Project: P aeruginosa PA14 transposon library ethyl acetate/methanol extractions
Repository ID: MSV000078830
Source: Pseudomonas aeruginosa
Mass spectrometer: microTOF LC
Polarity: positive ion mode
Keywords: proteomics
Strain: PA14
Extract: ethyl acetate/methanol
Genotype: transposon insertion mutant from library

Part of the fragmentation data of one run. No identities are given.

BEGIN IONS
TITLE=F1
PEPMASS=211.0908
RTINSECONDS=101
84.9586 9
110.0703 7
122.0840 9
140.0463 12
142.0523 7
147.0641 8
154.0636 18
168.0677 100
169.0742 22
181.0720 9
182.0812 13
183.0925 54
184.0951 14
192.0669 9
196.0643 75
197.0680 14
END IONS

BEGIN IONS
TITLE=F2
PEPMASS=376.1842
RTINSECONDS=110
71.0671 7
84.0424 7
86.1022 7
97.0646 6
125.0707 16
130.0846 6
131.0825 9
132.1034 7
148.0397 8
153.0969 25
181.0990 15
183.1363 8
188.0831 6
199.0791 6
209.1253 6
211.1396 6
218.0866 8
228.0630 11
229.1563 39
230.1575 11
239.1384 34
241.1560 7
263.1088 13
267.1331 12
282.1823 9
294.1894 11
312.1902 100
341.1571 8
END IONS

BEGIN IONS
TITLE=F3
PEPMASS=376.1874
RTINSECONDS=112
130.0848 6
135.0826 9
136.0745 14
137.1144 7
153.1023 36
170.0604 5
176.0893 5
181.0930 20
200.0756 9
201.2373 6
211.0749 5
215.1505 9
217.0978 12
218.0806 6
229.1517 76
230.1558 7
233.1254 6
239.1378 100
240.1382 7
245.0945 5
267.1336 9
294.1837 26
295.1733 11
302.1478 6
312.1918 88
313.1848 16
314.1269 10
340.1693 7
END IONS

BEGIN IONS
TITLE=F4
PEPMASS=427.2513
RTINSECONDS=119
98.0596 12
110.0640 7
112.0860 7
120.0854 8
130.0559 9
132.0992 7
140.0769 8
155.1181 11
159.0887 14
167.1447 7
172.1033 7
183.1496 18
187.1350 8
195.1164 16
197.1267 14
201.1292 16
211.1420 24
212.1472 6
213.1137 8
215.1452 14
216.1431 9
217.1164 36
255.1505 6
268.1092 8
297.1831 7
314.1671 100
315.1767 9
391.2365 7
END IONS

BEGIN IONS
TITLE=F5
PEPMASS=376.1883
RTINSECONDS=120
70.0644 23
116.0667 11
125.0716 14
135.0902 11
136.0767 30
137.0803 14
153.1021 26
155.0805 34
165.0723 11
181.0975 40
183.0729 15
217.0986 16
218.0893 15
220.1440 8
221.1286 17
229.1578 87
233.1302 34
234.1286 12
239.1331 13
251.1193 8
261.0868 8
267.1395 10
268.1403 20
279.1371 23
294.1822 47
312.1905 100
313.1864 11
353.1405 8
END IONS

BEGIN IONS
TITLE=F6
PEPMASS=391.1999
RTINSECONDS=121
84.0798 10
93.0444 9
120.0761 23
129.8524 13
130.0777 13
139.0903 11
149.0966 11
156.0801 15
161.0724 9
169.1309 14
172.0279 15
173.0913 12
180.1131 14
188.0778 15
213.1546 16
217.1374 10
223.0950 15
227.0955 10
231.1155 9
234.1487 9
235.1153 10
237.0250 9
244.1326 100
253.1282 11
295.1274 9
307.1322 9
338.2093 10
352.1589 9
END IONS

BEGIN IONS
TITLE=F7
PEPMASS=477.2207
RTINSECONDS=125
69.0294 8
127.0924 8
136.0622 8
150.0545 12
151.0595 33
152.0663 9
157.0995 20
168.0630 22
173.0896 8
187.0698 9
214.0525 48
215.1317 8
221.0981 16
228.1402 13
229.1519 100
230.1765 14
233.1351 8
236.0737 8
237.1265 20
244.1257 8
247.1053 11
249.0941 18
259.1053 8
279.1367 12
310.1552 9
332.1523 11
368.0756 9
378.1272 27
END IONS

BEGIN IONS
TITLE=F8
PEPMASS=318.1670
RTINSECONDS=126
81.0336 10
84.0804 12
115.0404 7
120.0824 12
121.0807 9
123.1215 7
125.0741 19
130.0688 23
139.1224 7
142.0888 7
147.1159 12
148.1174 7
153.1036 19
160.0765 59
174.0904 9
187.0992 8
204.0973 7
208.1036 8
217.1343 9
226.1687 14
227.1211 34
244.1663 41
245.1181 7
255.1188 14
300.1695 100
301.1769 26
310.1512 7
313.1823 7
END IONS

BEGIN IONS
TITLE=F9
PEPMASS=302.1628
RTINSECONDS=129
70.0633 36
72.0788 16
84.0438 64
91.0549 17
98.0593 11
101.0675 14
109.0761 11
120.0850 12
126.0647 15
130.0501 70
136.0754 53
137.0751 13
147.0740 20
152.0769 27
155.0796 21
167.1080 14
169.1328 66
170.0352 13
170.1392 12
181.1010 13
197.1304 59
199.1057 16
227.0981 34
228.1014 12
233.1285 100
234.1396 12
244.1277 58
261.1343 21
END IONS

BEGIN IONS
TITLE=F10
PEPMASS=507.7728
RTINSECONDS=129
110.0670 17
155.0931 36
167.1206 10
181.1009 22
182.1026 10
191.0825 21
195.1142 13
200.1174 10
208.1033 11
209.0924 15
217.1188 100
218.1237 18
226.1163 22
237.1161 38
246.1232 13
266.1271 30
273.1624 14
286.1422 10
297.1512 10
300.1453 13
314.1711 54
328.6785 10
346.1526 24
363.1780 47
473.2357 19
474.2138 35
475.2023 14
491.2386 26
END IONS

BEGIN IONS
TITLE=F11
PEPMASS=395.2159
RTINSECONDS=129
86.0982 11
110.0728 100
111.0756 13
116.0680 10
155.0963 42
168.0959 11
174.0818 11
176.1015 14
180.1126 10
181.0891 10
198.1206 11
217.1214 36
220.1138 11
221.1006 15
222.0484 11
228.1055 17
245.1115 21
249.0964 16
250.1044 13
257.1491 12
266.1230 62
267.1315 29
284.0888 11
321.1848 11
322.1820 12
328.1424 17
345.1634 18
348.1900 10
END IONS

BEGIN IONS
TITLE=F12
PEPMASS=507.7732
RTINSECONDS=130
110.0716 25
155.0930 12
180.1125 13
181.0983 8
183.1476 9
191.0814 15
209.0920 13
217.1179 100
235.1194 16
237.1138 40
246.1183 13
266.1263 34
272.1391 11
296.1624 9
314.1719 46
315.1711 8
318.1553 8
328.1723 12
328.6847 11
345.1675 18
346.1582 11
363.1719 32
364.1749 11
446.2105 18
473.2205 9
474.2097 31
475.2138 8
491.2402 10
END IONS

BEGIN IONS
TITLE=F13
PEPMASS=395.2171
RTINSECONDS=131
70.0643 36
86.0995 13
110.0716 100
120.0824 12
138.0619 17
155.0920 65
156.0839 11
168.0875 11
181.0940 19
209.0883 10
217.1168 54
219.1231 10
220.1149 15
221.0966 10
226.1226 11
248.1075 13
249.0973 36
250.0967 11
262.1084 12
266.1231 89
267.1207 17
280.1915 13
308.2046 12
314.1706 25
322.1679 13
327.1565 13
339.1995 11
363.1718 12
END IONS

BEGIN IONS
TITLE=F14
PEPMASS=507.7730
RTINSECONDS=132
110.0708 27
155.0938 14
181.0977 9
191.0835 15
195.1102 8
208.1083 21
209.0959 11
213.1204 8
217.1193 100
218.1183 9
235.1178 14
246.1232 12
266.1242 45
296.1627 11
300.1461 14
314.1713 70
327.1544 9
328.1706 11
328.6921 9
345.1642 27
346.1519 25
363.1778 37
364.1768 9
446.2124 9
473.2226 13
474.2102 24
476.2594 9
491.2390 11
END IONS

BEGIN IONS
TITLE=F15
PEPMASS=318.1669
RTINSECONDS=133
70.0620 12
84.0763 8
102.0890 27
115.0404 9
120.0808 14
125.0654 17
129.0980 15
130.0836 15
135.0900 11
147.1056 10
153.1024 21
173.0906 13
181.0981 14
182.1029 6
188.0688 6
203.1194 8
209.1092 7
217.1324 27
218.1339 6
226.1517 7
227.1204 36
228.1292 11
244.1649 43
255.1151 28
256.1130 18
260.0553 6
300.1704 100
301.1738 31
END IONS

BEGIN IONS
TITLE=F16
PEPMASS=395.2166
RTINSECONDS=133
70.0627 9
110.0707 100
155.0903 72
156.0958 8
166.1191 8
176.0863 10
181.0894 11
183.1452 27
200.0726 14
211.1395 10
217.1199 43
218.1245 11
223.1519 10
231.0958 15
235.1239 15
245.1071 13
248.1128 9
249.1003 44
250.1020 13
266.1237 62
267.1321 15
296.1627 15
314.1698 17
328.1416 13
339.2057 11
345.1654 18
346.1591 16
363.1777 14
END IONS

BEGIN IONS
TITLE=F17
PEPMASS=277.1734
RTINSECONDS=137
70.0644 90
72.0809 19
84.0449 19
86.0944 32
98.0604 28
99.0464 5
100.0130 5
100.0752 13
124.0826 6
130.0495 31
137.0702 17
142.1131 6
147.0736 21
165.1331 6
167.1501 8
169.1352 45
170.1350 8
179.1222 8
183.1490 100
184.1503 25
197.1285 9
206.0762 6
211.1452 73
227.1032 23
234.1091 6
241.1441 9
244.1267 40
264.1983 10
END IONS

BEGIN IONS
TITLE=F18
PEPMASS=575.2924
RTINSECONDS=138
120.0800 18
126.0597 8
195.1087 8
198.1258 15
211.1395 8
215.1450 8
216.1006 13
217.1312 73
226.1182 25
234.1091 12
244.1326 11
245.1300 72
246.1272 11
304.1952 8
313.1563 7
314.1483 7
323.1719 18
331.1614 46
332.1671 10
341.1754 7
350.2032 8
410.1945 7
428.2144 100
429.2152 18
447.2554 9
470.2416 10
530.2885 10
558.2876 12
END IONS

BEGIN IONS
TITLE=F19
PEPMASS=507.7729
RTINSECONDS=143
70.0681 19
153.1002 26
155.0913 18
181.0969 45
191.0791 19
199.1046 16
217.1177 100
218.1247 22
227.1178 34
245.0989 22
255.1118 14
263.1339 33
266.1219 20
296.1584 15
300.1463 18
310.1581 15
314.1711 50
315.1721 21
327.1532 15
328.6883 14
329.1668 27
339.1945 13
345.1572 27
346.1502 19
363.1788 41
473.2224 33
474.2153 35
491.2154 21
END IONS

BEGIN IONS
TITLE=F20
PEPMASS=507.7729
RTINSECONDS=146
70.0623 11
130.0486 11
155.0909 12
181.0952 28
191.0840 17
213.1227 12
217.1178 100
227.1143 12
235.1285 11
237.1173 10
245.0997 10
249.1004 13
255.1136 15
263.1357 13
266.1240 35
314.1686 54
328.1677 14
329.1696 13
345.1718 16
346.1556 11
347.1572 18
363.1757 15
364.1812 10
370.1701 11
392.1727 11
473.2245 18
474.2158 23
475.2136 10
END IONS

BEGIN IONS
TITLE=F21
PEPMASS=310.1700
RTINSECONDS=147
70.0644 30
82.0638 6
84.0771 13
93.0687 6
101.1047 13
103.0507 5
104.0551 8
120.0807 18
125.0708 5
130.0843 29
147.1145 21
148.1037 6
156.0717 5
176.1060 8
177.1225 5
201.1038 5
209.1289 7
211.0931 6
217.1325 48
218.1346 27
226.1555 19
227.1167 7
244.1668 100
245.1660 7
250.0943 6
300.1697 17
301.1694 6
303.1306 5
END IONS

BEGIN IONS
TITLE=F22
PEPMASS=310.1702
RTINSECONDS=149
70.0638 18
84.0781 19
104.0547 15
116.0692 4
120.0807 46
121.0888 4
129.1059 5
130.0891 7
147.1134 36
148.1138 4
151.0719 3
153.1035 6
163.0927 3
177.1056 3
181.0977 5
185.1083 2
186.0927 2
209.1264 9
217.1343 31
218.1364 8
226.0365 3
226.1536 11
227.1325 7
244.1668 100
245.1624 19
280.0851 3
300.1685 12
301.1732 4
END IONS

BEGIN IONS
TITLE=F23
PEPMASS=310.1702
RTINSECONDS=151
70.0647 18
84.0790 17
85.0699 2
87.0215 3
104.0518 15
106.0462 2
116.0753 2
120.0815 21
129.1011 7
130.0885 13
131.0462 2
147.1122 55
151.0859 2
152.0688 2
153.1031 3
172.1078 2
181.1002 10
209.1259 17
217.1340 41
218.1374 7
226.1542 20
227.1384 5
244.1662 100
245.1614 23
246.1274 3
293.1746 3
300.1707 8
301.1693 2
END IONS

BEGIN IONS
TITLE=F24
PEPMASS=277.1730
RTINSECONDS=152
69.0719 14
70.0646 49
86.0944 43
97.0773 18
120.0852 12
122.0598 9
123.0933 10
125.0734 73
150.0589 21
151.1192 10
166.0694 9
167.0809 100
168.1058 10
183.1527 46
184.1091 32
194.0954 10
195.0762 47
208.0578 9
210.1593 22
211.1430 25
212.1016 91
213.1061 14
220.1401 9
229.1557 38
238.1547 29
239.1408 40
258.1515 13
263.1440 14
END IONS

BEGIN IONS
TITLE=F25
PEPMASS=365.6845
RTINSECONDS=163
70.0660 7
82.0524 9
87.0988 8
94.0677 8
104.0498 11
111.0960 7
120.0806 9
122.0560 7
129.0980 8
141.0667 7
147.1107 42
167.0827 100
168.0906 10
171.0510 8
173.0995 9
215.0852 9
217.1368 28
218.1434 7
226.1518 17
229.0713 8
244.1621 49
245.1703 24
272.1525 7
296.1287 7
298.1504 10
299.1197 7
313.1712 7
347.0934 8
END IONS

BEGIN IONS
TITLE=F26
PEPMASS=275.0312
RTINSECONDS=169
100.0193 5
100.9521 3
122.0064 3
123.0140 6
130.0732 5
132.0841 6
137.0021 15
139.0372 6
141.9839 3
142.9695 4
146.0609 4
155.9955 5
158.0607 3
176.0742 3
182.1456 5
183.1535 5
186.0863 4
190.0316 3
202.0153 7
202.0788 4
222.0483 4
229.0458 3
230.0114 4
258.1628 6
260.0086 5
272.1940 3
273.1623 3
275.0305 100
END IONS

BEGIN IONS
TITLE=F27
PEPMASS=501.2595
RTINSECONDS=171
70.0632 23
120.0779 28
127.0825 18
155.0804 33
183.0916 26
183.1478 32
184.0734 66
188.0701 23
201.0922 15
211.1393 22
213.0849 25
217.1333 23
229.0977 100
230.1162 64
233.1286 39
240.1721 20
252.1418 18
257.0998 15
261.1284 54
283.1526 14
284.1423 13
301.1899 30
337.2254 59
338.2315 17
342.1818 13
365.2134 20
371.2121 14
399.1968 22
END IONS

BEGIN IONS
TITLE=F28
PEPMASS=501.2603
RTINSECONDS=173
70.0640 23
127.0908 9
133.0623 6
136.0741 11
155.0821 39
183.1490 32
188.1105 6
204.1386 9
213.0871 31
217.1318 18
230.1147 100
231.1173 11
233.1296 24
240.1712 16
245.1255 9
246.1275 7
252.1347 14
261.1245 18
269.1595 7
273.1220 6
301.1925 15
318.1483 8
329.1827 9
337.2228 27
365.2234 7
366.2107 6
387.2029 12
476.2568 7
END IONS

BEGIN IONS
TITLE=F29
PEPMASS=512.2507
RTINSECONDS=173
70.0626 22
119.0522 18
136.0751 92
147.0427 23
156.0798 12
183.1496 13
185.0217 13
195.0732 29
214.1232 12
217.1366 100
218.1328 56
229.1367 18
230.1135 29
233.1257 51
239.1240 13
245.1307 48
261.1285 29
300.1455 12
334.1066 12
337.2213 19
359.2054 33
373.2212 20
404.2394 14
405.1958 19
408.1934 29
431.2532 15
484.2453 14
502.2550 34
END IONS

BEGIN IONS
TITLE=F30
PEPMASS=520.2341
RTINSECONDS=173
136.0696 34
139.0975 16
236.0638 13
240.1653 19
252.1450 16
255.0887 15
260.1170 14
267.1179 13
272.1387 37
282.1371 13
310.1439 16
338.1472 14
345.6676 42
359.6617 18
372.6632 17
381.6715 28
388.6803 15
391.6745 33
392.1677 14
403.1764 16
422.2043 16
463.2062 22
475.7216 100
476.2333 19
476.7247 13
477.2305 13
511.7259 13
512.7294 18
END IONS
